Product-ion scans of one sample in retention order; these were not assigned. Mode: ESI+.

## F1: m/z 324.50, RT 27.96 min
picco 96.9538 int. 26; picco 98.9856 int. 38; picco 111.1186 int. 33; picco 112.8962 int. 91; picco 114.8950 int. 62; picco 124.9813 int. 23; picco 159.1277 int. 26; picco 193.1392 int. 29; picco 197.9281 int. 99; picco 207.0304 int. 45; picco 209.0919 int. 50; picco 223.0682 int. 31; picco 251.1951 int. 44; picco 273.1720 int. 23; picco 277.2108 int. 23; picco 287.2234 int. 24; picco 287.8829 int. 24; picco 293.2172 int. 24; picco 293.8705 int. 42; picco 295.1744 int. 54; picco 295.2957 int. 24; picco 301.1389 int. 24; picco 301.2222 int. 54; picco 302.1592 int. 24; picco 304.1460 int. 30; picco 317.1210 int. 100; picco 321.1393 int. 31; picco 321.8959 int. 25

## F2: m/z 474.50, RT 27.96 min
picco 147.0647 int. 27; picco 149.0624 int. 14; picco 201.1504 int. 8; picco 207.0345 int. 23; picco 221.0860 int. 36; picco 223.0741 int. 13; picco 281.0512 int. 27; picco 282.0528 int. 17; picco 283.0484 int. 11; picco 295.1062 int. 24; picco 324.9846 int. 9; picco 341.0197 int. 100; picco 342.0214 int. 45; picco 343.0188 int. 25; picco 369.1220 int. 32; picco 370.1285 int. 20; picco 429.0855 int. 68; picco 430.0972 int. 23; picco 431.0778 int. 19; picco 445.1244 int. 99; picco 446.1179 int. 41; picco 447.1231 int. 23; picco 448.1337 int. 11; picco 452.3404 int. 10; picco 460.1812 int. 10; picco 461.1801 int. 8; picco 462.1507 int. 21; picco 464.1538 int. 10

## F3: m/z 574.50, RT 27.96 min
picco 112.8964 int. 33; picco 114.8945 int. 50; picco 155.1116 int. 7; picco 169.1191 int. 19; picco 207.0345 int. 16; picco 219.1131 int. 8; picco 221.0859 int. 19; picco 223.0830 int. 21; picco 262.7626 int. 28; picco 264.7544 int. 19; picco 267.1993 int. 5; picco 320.7066 int. 5; picco 324.0435 int. 15; picco 325.3082 int. 21; picco 336.6831 int. 21; picco 338.6802 int. 16; picco 356.0819 int. 32; picco 369.1215 int. 11; picco 371.1021 int. 6; picco 396.0522 int. 17; picco 486.5681 int. 25; picco 551.2159 int. 100; picco 551.5019 int. 80; picco 552.5079 int. 17; picco 555.4081 int. 27; picco 559.1086 int. 14; picco 560.4618 int. 54; picco 563.5821 int. 20

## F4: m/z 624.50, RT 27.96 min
picco 112.8933 int. 10; picco 114.8911 int. 9; picco 147.0675 int. 5; picco 207.0282 int. 8; picco 221.0826 int. 29; picco 222.0867 int. 6; picco 260.7599 int. 5; picco 266.9952 int. 18; picco 268.0030 int. 7; picco 281.0487 int. 8; picco 282.0457 int. 10; picco 295.1019 int. 13; picco 338.6846 int. 5; picco 355.0677 int. 100; picco 356.0697 int. 46; picco 357.0697 int. 36; picco 358.0793 int. 13; picco 371.0901 int. 4; picco 373.0934 int. 4; picco 400.9869 int. 7; picco 401.9798 int. 6; picco 402.9706 int. 4; picco 415.0338 int. 9; picco 417.0333 int. 6; picco 610.1776 int. 94; picco 611.1774 int. 49; picco 612.1791 int. 52; picco 613.1757 int. 22

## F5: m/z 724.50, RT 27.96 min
picco 85.1032 int. 4; picco 97.1055 int. 9; picco 112.8944 int. 100; picco 114.8905 int. 58; picco 139.1108 int. 5; picco 262.7632 int. 47; picco 264.7511 int. 36; picco 270.7943 int. 22; picco 334.6896 int. 24; picco 340.6713 int. 16; picco 423.3293 int. 27; picco 472.5559 int. 10; picco 522.4990 int. 30; picco 536.5668 int. 41; picco 705.1039 int. 24

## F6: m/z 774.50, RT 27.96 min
picco 112.8966 int. 25; picco 281.0610 int. 33; picco 336.6875 int. 24; picco 338.6911 int. 22; picco 429.0904 int. 23; picco 454.3550 int. 19; picco 466.5672 int. 24; picco 503.1246 int. 25; picco 551.5042 int. 54; picco 579.5287 int. 42; picco 614.4674 int. 16; picco 628.4790 int. 16; picco 638.4382 int. 17; picco 704.5190 int. 23; picco 752.7148 int. 18; picco 753.6326 int. 42; picco 754.6921 int. 18; picco 756.6254 int. 18; picco 758.2321 int. 97; picco 759.2377 int. 100; picco 760.1723 int. 18; picco 760.2350 int. 36; picco 761.2318 int. 18; picco 761.3135 int. 24; picco 768.7037 int. 30; picco 769.6868 int. 18; picco 770.5804 int. 18; picco 771.3254 int. 18

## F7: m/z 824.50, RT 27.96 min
picco 112.8956 int. 69; picco 114.8937 int. 53; picco 264.7665 int. 40; picco 522.3893 int. 37; picco 523.4920 int. 62; picco 537.4668 int. 75; picco 538.4756 int. 100; picco 549.4697 int. 38; picco 551.4903 int. 83; picco 552.4866 int. 38; picco 565.5115 int. 51; picco 568.5515 int. 51; picco 577.5219 int. 65; picco 579.5375 int. 39; picco 674.4033 int. 56; picco 686.3603 int. 56; picco 688.3448 int. 57; picco 716.3457 int. 58; picco 744.3769 int. 44; picco 767.3652 int. 60; picco 801.5134 int. 61; picco 802.3691 int. 61; picco 804.7110 int. 46; picco 809.7385 int. 61; picco 812.6747 int. 61; picco 816.3585 int. 62; picco 821.7946 int. 46; picco 822.7260 int. 46

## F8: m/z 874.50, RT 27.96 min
picco 112.8950 int. 87; picco 114.8928 int. 83; picco 116.8881 int. 9; picco 266.7448 int. 28; picco 282.8161 int. 57; picco 468.5612 int. 55; picco 486.5432 int. 75; picco 551.4680 int. 40; picco 551.5078 int. 40; picco 592.5424 int. 21; picco 602.4564 int. 63; picco 646.4634 int. 65; picco 678.3994 int. 89; picco 678.4877 int. 89; picco 728.4691 int. 46; picco 770.2942 int. 47; picco 854.1210 int. 75; picco 862.8476 int. 100

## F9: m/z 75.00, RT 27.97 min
picco 51.0194 int. 5; picco 53.0010 int. 15; picco 53.0377 int. 7; picco 55.0521 int. 10; picco 58.0313 int. 6; picco 58.8662 int. 5; picco 59.0474 int. 100; picco 60.0509 int. 6; picco 61.0283 int. 22; picco 69.0433 int. 30; picco 70.0647 int. 6; picco 72.0798 int. 8; picco 73.0644 int. 5

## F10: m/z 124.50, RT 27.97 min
picco 53.0381 int. 7; picco 55.0534 int. 8; picco 57.0690 int. 8; picco 58.0652 int. 34; picco 59.0495 int. 42; picco 59.0725 int. 14; picco 60.0490 int. 7; picco 61.0289 int. 7; picco 65.0377 int. 24; picco 67.0522 int. 7; picco 72.0801 int. 27; picco 73.0633 int. 14; picco 77.0367 int. 11; picco 78.0306 int. 8; picco 79.0544 int. 6; picco 81.0707 int. 10; picco 86.0586 int. 5; picco 91.0522 int. 10; picco 97.0633 int. 8; picco 101.0610 int. 6; picco 105.0666 int. 5; picco 107.0827 int. 7; picco 109.0117 int. 14; picco 109.0659 int. 13; picco 118.0844 int. 100; picco 119.0871 int. 17; picco 120.0806 int. 13; picco 121.0286 int. 14

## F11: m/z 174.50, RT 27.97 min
picco 55.0541 int. 22; picco 56.9414 int. 37; picco 59.0477 int. 29; picco 69.0690 int. 26; picco 73.0647 int. 23; picco 77.0375 int. 22; picco 79.0531 int. 22; picco 81.0686 int. 37; picco 84.9592 int. 55; picco 91.0537 int. 28; picco 93.0614 int. 32; picco 97.9678 int. 68; picco 107.0853 int. 33; picco 113.9602 int. 27; picco 115.0541 int. 26; picco 121.0254 int. 27; picco 123.0803 int. 25; picco 125.9891 int. 24; picco 127.0490 int. 34; picco 128.0609 int. 25; picco 133.0293 int. 26; picco 141.9566 int. 91; picco 149.0224 int. 100; picco 150.0243 int. 26; picco 157.0747 int. 28; picco 163.0360 int. 54; picco 170.0943 int. 26; picco 171.1072 int. 23

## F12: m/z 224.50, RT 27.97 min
picco 69.0712 int. 15; picco 91.0558 int. 12; picco 93.0698 int. 18; picco 111.1198 int. 16; picco 119.0885 int. 12; picco 121.0305 int. 13; picco 129.0718 int. 15; picco 133.1010 int. 16; picco 141.0027 int. 16; picco 141.9603 int. 13; picco 145.1045 int. 15; picco 149.0235 int. 100; picco 158.0277 int. 19; picco 159.0678 int. 30; picco 165.0656 int. 14; picco 177.0562 int. 21; picco 177.1285 int. 13; picco 199.1697 int. 18; picco 204.0773 int. 14; picco 205.1595 int. 72; picco 207.1696 int. 15; picco 209.1568 int. 16; picco 214.0916 int. 25; picco 217.1105 int. 16; picco 217.1929 int. 14; picco 219.1756 int. 20; picco 220.1842 int. 45; picco 222.1135 int. 14

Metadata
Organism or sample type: Homo sapiens
MS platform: TripleTOF 5600+
Study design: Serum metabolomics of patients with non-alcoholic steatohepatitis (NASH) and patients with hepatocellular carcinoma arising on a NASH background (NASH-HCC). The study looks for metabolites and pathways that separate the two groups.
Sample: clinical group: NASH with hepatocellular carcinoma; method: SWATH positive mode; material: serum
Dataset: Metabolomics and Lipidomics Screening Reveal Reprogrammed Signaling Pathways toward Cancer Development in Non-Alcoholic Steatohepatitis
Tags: NASH, HCC, Cancer, Metabolomics
